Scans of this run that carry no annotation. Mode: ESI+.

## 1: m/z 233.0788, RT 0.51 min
85.0643 : 4%
105.0346 : 17%
113.9544 : 3%
123.0604 : 4%
131.0748 : 4%
133.0157 : 4%
158.9671 : 4%
160.0969 : 4%
160.9904 : 3%
167.0293 : 5%
173.9911 : 2%
179.0040 : 3%
179.1074 : 3%
180.0197 : 7%
189.0057 : 4%
197.0116 : 4%
198.0143 : 3%
209.0634 : 4%
210.0671 : 6%
214.0611 : 3%
215.0291 : 3%
233.0806 : 100%

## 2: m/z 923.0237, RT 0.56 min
175.9889 : 4%
229.9234 : 7%
243.9390 : 5%
246.9221 : 4%
247.9316 : 12%
248.9184 : 7%
256.9656 : 4%
299.9243 : 5%
319.9337 : 5%
321.9290 : 10%
339.9437 : 5%
341.9447 : 5%
342.9196 : 4%
431.9496 : 4%
433.9436 : 5%
453.9463 : 10%
454.9326 : 4%
545.9525 : 7%
563.9658 : 5%
565.9610 : 16%
566.9456 : 4%
657.9647 : 6%
677.9185 : 6%
677.9781 : 45%
678.9788 : 5%
789.9897 : 49%
790.9952 : 5%
923.0128 : 100%

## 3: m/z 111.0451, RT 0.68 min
78.0012 : 8%
87.0039 : 53%
88.0038 : 18%
88.9528 : 5%
96.0081 : 16%
97.0069 : 10%
105.0143 : 10%
106.0159 : 7%
106.9998 : 7%
111.0429 : 100%

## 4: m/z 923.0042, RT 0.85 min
229.9229 : 8%
236.9609 : 5%
245.9389 : 9%
246.9209 : 9%
247.9313 : 25%
250.9125 : 8%
256.9634 : 5%
299.9268 : 10%
319.9276 : 5%
321.9308 : 17%
339.9407 : 4%
341.9380 : 5%
361.9447 : 4%
431.9518 : 5%
433.9428 : 7%
451.9534 : 9%
453.9473 : 11%
523.9614 : 5%
545.9509 : 9%
563.9683 : 5%
565.9616 : 21%
657.9738 : 4%
675.9841 : 4%
677.9766 : 28%
678.9715 : 8%
789.9889 : 60%
790.9948 : 10%
923.0137 : 100%

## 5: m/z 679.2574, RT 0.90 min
337.1074 : 55%
337.1470 : 5%
338.1094 : 19%
365.1367 : 100%
366.1422 : 19%
367.1319 : 8%
520.9083 : 4%

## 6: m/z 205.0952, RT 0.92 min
99.0369 : 6%
105.0364 : 10%
121.1045 : 6%
140.9523 : 5%
144.0805 : 9%
146.0617 : 9%
147.0624 : 5%
159.0895 : 7%
163.0267 : 15%
165.0493 : 10%
179.0473 : 5%
187.0721 : 11%
188.0705 : 100%
189.0797 : 6%
197.0077 : 4%

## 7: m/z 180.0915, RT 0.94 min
98.9849 : 7%
118.0469 : 19%
123.1055 : 8%
125.0982 : 8%
143.1048 : 7%
144.0627 : 16%
151.0484 : 8%
152.0720 : 9%
162.0826 : 8%
164.0681 : 7%
171.0620 : 8%
171.0863 : 79%
175.0284 : 9%
180.0933 : 100%

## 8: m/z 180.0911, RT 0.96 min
83.0501 : 5%
85.0645 : 4%
95.9716 : 5%
106.0352 : 10%
125.0934 : 10%
127.0536 : 7%
135.0835 : 7%
141.0181 : 5%
142.0626 : 6%
144.0622 : 7%
147.0410 : 6%
153.0527 : 7%
159.0714 : 6%
162.0669 : 9%
162.0845 : 11%
166.0480 : 8%
170.0890 : 6%
171.0528 : 6%
171.0846 : 100%
180.0898 : 87%

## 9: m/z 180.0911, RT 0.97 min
97.1012 : 5%
97.9630 : 5%
98.9844 : 7%
125.0954 : 14%
127.0522 : 4%
138.0388 : 4%
144.0620 : 7%
144.9833 : 5%
155.0382 : 4%
162.0738 : 5%
163.0310 : 7%
171.0860 : 100%
180.0908 : 97%

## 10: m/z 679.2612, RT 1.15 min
337.1037 : 32%
338.1122 : 10%
365.1377 : 100%
366.1395 : 15%

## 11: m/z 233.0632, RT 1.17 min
105.0255 : 24%
131.9744 : 23%
135.0813 : 27%
155.0673 : 27%
160.9935 : 22%
163.0777 : 28%
197.0094 : 47%
209.0637 : 34%
213.9226 : 29%
215.0275 : 100%
215.0525 : 30%
221.0751 : 28%

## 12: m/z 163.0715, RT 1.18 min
105.0325 : 100%
117.9773 : 11%
121.0450 : 25%
125.0027 : 15%
136.9515 : 14%
145.0160 : 11%
151.0524 : 18%
159.9440 : 9%

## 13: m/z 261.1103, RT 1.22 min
133.0181 : 8%
149.0583 : 8%
163.0780 : 10%
173.1081 : 5%
174.0294 : 7%
189.0430 : 8%
197.0474 : 8%
214.0733 : 9%
217.0818 : 7%
227.1678 : 10%
236.8872 : 5%
238.9565 : 5%
259.1080 : 7%
261.1108 : 100%

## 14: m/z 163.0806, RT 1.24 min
105.0324 : 100%
118.9662 : 12%
119.0878 : 9%
134.9404 : 17%
140.0655 : 15%
140.9835 : 12%
152.0498 : 11%

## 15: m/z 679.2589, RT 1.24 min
295.0868 : 4%
331.3335 : 4%
337.1077 : 32%
338.1111 : 17%
365.1377 : 100%
366.1403 : 13%
405.0981 : 4%
469.0146 : 4%
589.5584 : 4%

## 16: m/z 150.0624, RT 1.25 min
105.0352 : 91%
105.9578 : 15%
106.0365 : 15%
117.0339 : 22%
122.0166 : 42%
126.9909 : 15%
131.9518 : 12%
132.0058 : 24%
133.0845 : 9%
139.0458 : 11%
150.0635 : 100%

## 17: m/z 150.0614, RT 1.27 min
104.0083 : 6%
105.0327 : 100%
105.0681 : 8%
106.0351 : 6%
109.0329 : 8%
120.9873 : 9%
121.0289 : 15%
128.0024 : 8%
132.0050 : 6%
146.0210 : 7%
148.0001 : 10%
150.0629 : 76%

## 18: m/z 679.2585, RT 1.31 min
337.1023 : 52%
338.1057 : 11%
365.1356 : 100%
366.1398 : 25%
486.9840 : 4%

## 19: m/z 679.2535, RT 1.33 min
337.1078 : 53%
338.1144 : 12%
338.2288 : 5%
365.1362 : 100%
366.1393 : 14%
367.1482 : 5%
400.0861 : 5%
564.9877 : 4%
570.0328 : 4%
586.3541 : 4%

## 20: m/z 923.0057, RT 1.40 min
175.9875 : 6%
185.9524 : 4%
229.9210 : 10%
236.9611 : 5%
245.9355 : 6%
246.9203 : 4%
247.9334 : 23%
250.9158 : 6%
256.9695 : 4%
299.9259 : 4%
319.9375 : 7%
321.9313 : 15%
339.9390 : 5%
341.9378 : 6%
431.9462 : 4%
433.9445 : 14%
453.9471 : 10%
454.9478 : 4%
545.9563 : 5%
563.9684 : 4%
565.9617 : 17%
657.9655 : 8%
675.9747 : 5%
677.9756 : 39%
678.9665 : 9%
789.9933 : 55%
790.9860 : 11%
923.0157 : 100%

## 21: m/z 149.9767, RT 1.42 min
95.0546 : 7%
98.9764 : 10%
99.0034 : 8%
105.0326 : 95%
106.0377 : 24%
132.0037 : 17%
149.9772 : 100%

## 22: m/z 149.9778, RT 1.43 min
77.0396 : 11%
84.9639 : 7%
87.0416 : 5%
104.9908 : 6%
105.0334 : 46%
106.0388 : 21%
118.0344 : 5%
134.9484 : 7%
136.0520 : 5%
138.1011 : 3%
149.9781 : 100%

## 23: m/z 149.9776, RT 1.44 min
77.0346 : 3%
95.0487 : 3%
105.0330 : 23%
105.0713 : 2%
106.0337 : 7%
121.1016 : 3%
122.0213 : 3%
131.8996 : 2%
132.0012 : 5%
139.0532 : 4%
146.0349 : 2%
149.9779 : 100%

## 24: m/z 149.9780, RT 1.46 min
77.0385 : 4%
95.0391 : 4%
96.9215 : 5%
98.9718 : 4%
105.0349 : 36%
106.0416 : 5%
115.0084 : 3%
118.9350 : 3%
122.0198 : 3%
123.0771 : 3%
126.0489 : 4%
126.9734 : 4%
139.0512 : 4%
143.0399 : 3%
149.9778 : 100%

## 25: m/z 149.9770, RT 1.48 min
91.0508 : 4%
93.0695 : 4%
95.0504 : 6%
105.0350 : 72%
120.9499 : 6%
122.0250 : 6%
122.8568 : 4%
127.9715 : 5%
143.0337 : 5%
149.9776 : 100%

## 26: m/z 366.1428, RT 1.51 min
102.8845 : 7%
105.0321 : 6%
151.0322 : 6%
171.0652 : 5%
183.1023 : 6%
195.0082 : 5%
203.0113 : 5%
211.0283 : 5%
215.0266 : 4%
225.1069 : 5%
231.1040 : 4%
242.0630 : 4%
267.0817 : 3%
269.0876 : 5%
280.0760 : 6%
284.0976 : 7%
286.9766 : 5%
299.1910 : 5%
299.8945 : 6%
302.9491 : 6%
302.9946 : 9%
323.9798 : 6%
342.9059 : 3%
364.2121 : 5%
366.1394 : 100%

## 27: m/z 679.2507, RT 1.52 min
337.1063 : 70%
338.1098 : 13%
339.1027 : 5%
364.9346 : 5%
365.1380 : 100%
366.1405 : 30%

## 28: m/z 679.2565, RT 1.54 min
337.1012 : 41%
338.1037 : 10%
365.0608 : 5%
365.1367 : 100%
366.1418 : 14%

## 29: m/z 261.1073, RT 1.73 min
105.0420 : 8%
130.0801 : 6%
146.9933 : 8%
158.9984 : 7%
161.0972 : 6%
184.1402 : 10%
199.0915 : 9%
215.0239 : 10%
215.0595 : 11%
258.0786 : 6%
261.1075 : 100%

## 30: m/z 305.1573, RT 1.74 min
85.1022 : 3%
102.9644 : 4%
109.0891 : 4%
137.0596 : 14%
152.0800 : 5%
153.0222 : 3%
159.0098 : 4%
160.9913 : 2%
163.0790 : 4%
167.0698 : 3%
169.0321 : 2%
172.0356 : 5%
193.0152 : 2%
227.8951 : 4%
236.1023 : 3%
238.9960 : 3%
240.0622 : 3%
244.1615 : 4%
247.0394 : 3%
259.0723 : 3%
285.0300 : 2%
300.0259 : 3%
303.1659 : 4%
303.3469 : 3%
305.1588 : 100%

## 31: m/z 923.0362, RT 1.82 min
185.9492 : 8%
229.9220 : 13%
232.9217 : 6%
236.9612 : 6%
245.9376 : 15%
246.9213 : 10%
247.9316 : 22%
250.9153 : 17%
299.9297 : 15%
319.9375 : 16%
321.9258 : 20%
339.9385 : 16%
341.9310 : 9%
431.9549 : 10%
433.9377 : 15%
451.9567 : 8%
453.9502 : 16%
523.9601 : 8%
545.9530 : 12%
563.9677 : 8%
565.9666 : 25%
655.9810 : 7%
657.9742 : 10%
677.9789 : 73%
678.9850 : 11%
789.9949 : 100%
791.0055 : 15%
808.0051 : 10%

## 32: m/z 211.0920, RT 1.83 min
99.0357 : 5%
99.0806 : 6%
105.0341 : 17%
119.9506 : 6%
123.0421 : 9%
149.0605 : 100%
154.0715 : 5%
166.0852 : 5%
166.1146 : 5%
181.9648 : 8%
184.1198 : 7%
198.9994 : 5%
200.0541 : 6%

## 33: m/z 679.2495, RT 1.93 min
260.0640 : 4%
337.1072 : 57%
365.1368 : 100%
366.1439 : 12%

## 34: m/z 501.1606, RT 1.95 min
161.0134 : 5%
176.0350 : 5%
195.1747 : 4%
199.0676 : 4%
203.0559 : 6%
219.0503 : 8%
221.0853 : 4%
231.0379 : 5%
262.1083 : 7%
285.1073 : 9%
287.9946 : 8%
288.0871 : 4%
289.1934 : 5%
291.1406 : 6%
301.0036 : 7%
329.1037 : 7%
345.0996 : 6%
353.0858 : 5%
359.0675 : 5%
371.1684 : 6%
406.1001 : 6%
416.1214 : 11%
424.9790 : 7%
434.2400 : 6%
435.7850 : 6%
471.1157 : 5%
498.1465 : 4%
501.1609 : 100%

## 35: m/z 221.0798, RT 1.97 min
81.0681 : 8%
95.0459 : 7%
115.0556 : 7%
123.0796 : 7%
133.0633 : 6%
158.9989 : 6%
163.0773 : 9%
187.0412 : 7%
191.9886 : 6%
197.0153 : 12%
199.0895 : 9%
204.1060 : 9%
221.0810 : 100%

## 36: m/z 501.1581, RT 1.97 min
133.0620 : 5%
163.0761 : 6%
169.0164 : 6%
189.0802 : 7%
214.9884 : 8%
250.9884 : 5%
285.0785 : 8%
304.0732 : 8%
307.1080 : 7%
313.0585 : 7%
316.3565 : 8%
318.0237 : 6%
323.0864 : 5%
331.9846 : 10%
337.0878 : 9%
367.9138 : 8%
381.0549 : 11%
382.8820 : 5%
384.8625 : 8%
415.1172 : 6%
447.1302 : 8%
450.1719 : 5%
454.4795 : 9%
455.2764 : 7%
464.0479 : 7%
499.1731 : 7%
501.1526 : 100%

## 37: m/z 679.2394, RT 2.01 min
337.0292 : 6%
337.1049 : 52%
338.1077 : 10%
365.1374 : 100%
366.1466 : 16%
367.1359 : 5%
571.5499 : 4%

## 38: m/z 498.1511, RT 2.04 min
87.0429 : 10%
115.0416 : 6%
125.0612 : 5%
153.0542 : 13%
154.0595 : 8%
167.0712 : 4%
170.0584 : 10%
185.0802 : 100%
194.0585 : 4%
197.0823 : 10%
209.0854 : 11%
227.0928 : 12%
228.0975 : 4%
235.1010 : 4%
259.0657 : 10%
281.0967 : 7%
317.0817 : 5%
317.1194 : 10%
325.0840 : 5%
351.0988 : 4%
403.0958 : 6%
406.1309 : 4%
416.1309 : 5%
498.1520 : 47%

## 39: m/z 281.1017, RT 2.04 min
98.9752 : 17%
110.9767 : 20%
153.0538 : 13%
154.0627 : 12%
169.0844 : 9%
177.0672 : 8%
184.0735 : 9%
185.0784 : 40%
186.0827 : 15%
188.0317 : 9%
189.0049 : 17%
189.0275 : 7%
195.0173 : 9%
195.0465 : 11%
211.0663 : 9%
223.0535 : 16%
230.0440 : 8%
232.0550 : 16%
234.0917 : 10%
235.0555 : 7%
259.0681 : 50%
261.0224 : 8%
263.0911 : 8%
264.0974 : 9%
268.0705 : 100%
269.0752 : 11%
277.0795 : 26%
278.0863 : 9%

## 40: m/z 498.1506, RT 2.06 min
97.0295 : 4%
133.0489 : 14%
153.0555 : 15%
155.0663 : 4%
170.0584 : 6%
185.0806 : 100%
186.0841 : 17%
227.0949 : 12%
229.0475 : 4%
237.0293 : 7%
251.0880 : 7%
259.0563 : 8%
268.0689 : 8%
279.0440 : 6%
281.1003 : 16%
299.1025 : 5%
317.0842 : 13%
317.1213 : 5%
337.0931 : 6%
347.1349 : 10%
403.0916 : 4%
453.1302 : 6%
498.1530 : 75%

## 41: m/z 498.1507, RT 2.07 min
79.0566 : 6%
87.0427 : 5%
115.0404 : 8%
133.0531 : 14%
153.0542 : 20%
154.0625 : 8%
167.0740 : 6%
170.0581 : 17%
185.0811 : 100%
186.0874 : 15%
197.0814 : 24%
207.0666 : 11%
210.0740 : 5%
220.0750 : 5%
227.0910 : 20%
251.1215 : 6%
272.0218 : 6%
281.0969 : 8%
299.1053 : 5%
317.1184 : 14%
337.0986 : 16%
338.1116 : 8%
341.1166 : 8%
350.0622 : 6%
403.0144 : 6%
411.1321 : 6%
457.1490 : 6%
498.1525 : 49%

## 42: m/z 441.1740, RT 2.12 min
86.0601 : 5%
101.0739 : 6%
163.0758 : 14%
166.0517 : 5%
175.1219 : 5%
185.0432 : 5%
216.0744 : 5%
219.0664 : 5%
233.0755 : 21%
234.0762 : 11%
263.9960 : 4%
267.2908 : 5%
269.0020 : 5%
279.1182 : 5%
295.0580 : 7%
300.1016 : 7%
328.0894 : 5%
350.0161 : 5%
359.1082 : 8%
365.9845 : 7%
369.9182 : 6%
371.0612 : 6%
375.0746 : 5%
416.0702 : 6%
429.7326 : 6%
439.1048 : 4%
439.1512 : 5%
441.1722 : 100%

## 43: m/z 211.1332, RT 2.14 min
95.0480 : 38%
99.0468 : 9%
105.0337 : 46%
110.1086 : 4%
121.0732 : 5%
135.0799 : 5%
147.1259 : 6%
149.0603 : 100%
150.0664 : 18%
151.1121 : 9%
153.0940 : 24%
169.1238 : 33%
170.0679 : 6%
179.1230 : 5%
188.9903 : 5%
192.0820 : 10%
195.0272 : 5%
195.1246 : 5%
211.1359 : 51%

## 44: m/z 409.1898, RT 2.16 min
79.0525 : 30%
131.0859 : 23%
149.0462 : 28%
200.0664 : 20%
209.0758 : 21%
209.1464 : 24%
224.9866 : 25%
236.1289 : 21%
243.0301 : 27%
251.1329 : 69%
257.0061 : 25%
270.9480 : 31%
285.0613 : 39%
300.0488 : 32%
311.0770 : 20%
313.0974 : 25%
314.1251 : 34%
327.1440 : 28%
328.9266 : 22%
331.2285 : 35%
339.0961 : 24%
346.1729 : 23%
378.1436 : 42%
385.0806 : 24%
391.0877 : 25%
391.1961 : 100%
406.9141 : 21%
407.0607 : 38%

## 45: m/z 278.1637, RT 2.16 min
92.0472 : 19%
104.9110 : 16%
121.0424 : 18%
121.0657 : 19%
124.0847 : 61%
133.0129 : 12%
133.0640 : 16%
149.0243 : 22%
155.0190 : 19%
156.0108 : 14%
157.0997 : 14%
164.0632 : 12%
186.0379 : 17%
187.9232 : 19%
191.0603 : 12%
195.0886 : 18%
197.0913 : 16%
204.0465 : 38%
214.9918 : 16%
216.0394 : 13%
231.9207 : 14%
234.0988 : 15%
236.0680 : 20%
238.9711 : 14%
260.1490 : 21%
261.1576 : 14%
266.8306 : 14%
278.1620 : 100%

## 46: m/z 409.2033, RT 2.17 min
147.0443 : 6%
151.1362 : 8%
157.0193 : 7%
161.0883 : 7%
168.0547 : 7%
169.0919 : 6%
203.0104 : 8%
236.1068 : 8%
239.1306 : 10%
239.1751 : 9%
251.0943 : 6%
257.0121 : 8%
265.0302 : 8%
275.0652 : 6%
281.1098 : 6%
317.2672 : 6%
342.0754 : 6%
343.0903 : 6%
351.1475 : 7%
364.1724 : 7%
389.1968 : 7%
391.1905 : 25%
392.0987 : 6%
392.1992 : 9%
393.1964 : 8%
407.1971 : 10%
407.3596 : 6%
409.2070 : 100%

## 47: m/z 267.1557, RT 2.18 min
123.0789 : 7%
150.0866 : 6%
152.9509 : 8%
154.9655 : 7%
166.0763 : 8%
171.1182 : 6%
181.0497 : 6%
182.1211 : 5%
198.0245 : 8%
207.1364 : 6%
215.0261 : 10%
219.0618 : 7%
221.1113 : 7%
236.1587 : 6%
248.1717 : 7%
257.0258 : 9%
263.0613 : 5%
267.1555 : 100%

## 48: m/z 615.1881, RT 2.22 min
301.0761 : 11%
337.1037 : 100%
338.1076 : 21%

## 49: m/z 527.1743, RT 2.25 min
100.0342 : 6%
149.0115 : 7%
185.0362 : 5%
220.0740 : 9%
249.0409 : 10%
251.1098 : 5%
271.2887 : 5%
273.0663 : 5%
283.1480 : 8%
292.9022 : 5%
302.0801 : 5%
329.0821 : 9%
337.0887 : 7%
350.9308 : 6%
354.0828 : 6%
379.1408 : 5%
382.4592 : 6%
383.1267 : 7%
405.8564 : 6%
406.1847 : 6%
409.1902 : 6%
417.0458 : 6%
425.0394 : 6%
465.1743 : 28%
466.8073 : 5%
503.9521 : 6%
506.5472 : 7%
527.1741 : 100%

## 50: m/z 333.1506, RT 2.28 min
105.0348 : 5%
149.0287 : 5%
149.0598 : 100%
150.0663 : 13%
197.0402 : 5%
244.0880 : 6%
333.1495 : 17%

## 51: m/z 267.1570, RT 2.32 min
148.0552 : 7%
152.0458 : 3%
163.1299 : 3%
164.0654 : 3%
178.9972 : 5%
180.0782 : 3%
187.0252 : 4%
187.0970 : 3%
197.0079 : 6%
202.0579 : 4%
203.0681 : 3%
209.1201 : 12%
220.9228 : 4%
227.0575 : 3%
229.0570 : 3%
231.0020 : 3%
245.0446 : 6%
245.2717 : 5%
249.1163 : 31%
250.1413 : 5%
251.1291 : 3%
267.1573 : 100%

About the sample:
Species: Homo sapiens
MS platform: maXis
Preparation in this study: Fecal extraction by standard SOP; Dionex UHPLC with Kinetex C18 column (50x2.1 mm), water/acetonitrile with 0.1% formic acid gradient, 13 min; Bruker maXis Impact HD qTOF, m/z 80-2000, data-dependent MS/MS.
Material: feces
Data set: Danone fermentation study
MassIVE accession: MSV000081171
